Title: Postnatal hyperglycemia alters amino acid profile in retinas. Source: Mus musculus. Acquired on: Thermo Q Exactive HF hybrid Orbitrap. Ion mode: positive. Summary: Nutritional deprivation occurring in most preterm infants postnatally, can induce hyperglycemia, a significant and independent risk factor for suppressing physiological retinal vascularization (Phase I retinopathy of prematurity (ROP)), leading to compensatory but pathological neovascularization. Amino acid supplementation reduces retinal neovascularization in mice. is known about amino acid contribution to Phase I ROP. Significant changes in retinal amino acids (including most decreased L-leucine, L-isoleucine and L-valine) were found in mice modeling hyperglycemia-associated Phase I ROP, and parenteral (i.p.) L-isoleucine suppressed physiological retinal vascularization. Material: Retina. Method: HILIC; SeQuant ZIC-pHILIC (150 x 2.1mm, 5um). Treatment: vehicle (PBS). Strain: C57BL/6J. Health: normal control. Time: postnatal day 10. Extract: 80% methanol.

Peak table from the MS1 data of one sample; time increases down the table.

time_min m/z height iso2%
12.65 141.9956 1.5e5 -
12.67 343.0120 1.8e5 -
12.67 466.0210 1.1e5 -
12.67 587.0658 6.9e4 -
12.67 382.0676 6.2e4 -
12.67 181.0829 5.1e4 -
12.67 505.2362 4.3e4 -
12.67 523.0872 3.5e4 -
12.67 607.0407 3.1e4 -
12.67 728.0862 3.0e4 -
12.70 220.0035 4.2e5 -
12.70 565.0838 2.7e5 -
12.70 325.0921 2.3e5 -
12.70 142.0563 2.3e5 -
12.70 292.1135 8.3e4 -
12.70 706.1036 6.7e4 -
12.70 423.1372 3.5e4 -
12.70 576.0750 3.2e4 -
12.72 353.1139 3.9e5 5
12.72 281.1033 1.2e5 -
12.72 663.0612 7.7e4 -
12.72 422.2245 3.9e4 -
12.72 804.0803 3.5e4 -
12.74 282.1180 3.2e5 -
12.74 184.0278 1.6e5 -
12.74 212.0388 6.8e4 -
12.74 522.0417 6.3e4 -
12.74 545.9875 4.9e4 -
12.74 761.0376 3.6e4 -
12.76 74.0608 4.5e4 -
12.76 620.0190 3.5e4 -
12.76 403.0041 3.2e4 -
12.78 278.1245 1.2e5 -
12.78 124.0872 9.9e4 -
12.78 230.0956 7.9e4 -
12.78 122.0273 7.1e4 -
12.78 261.1189 5.3e4 -
12.78 381.0222 5.0e4 -
12.78 210.0606 4.9e4 -
12.78 348.0701 3.4e4 -
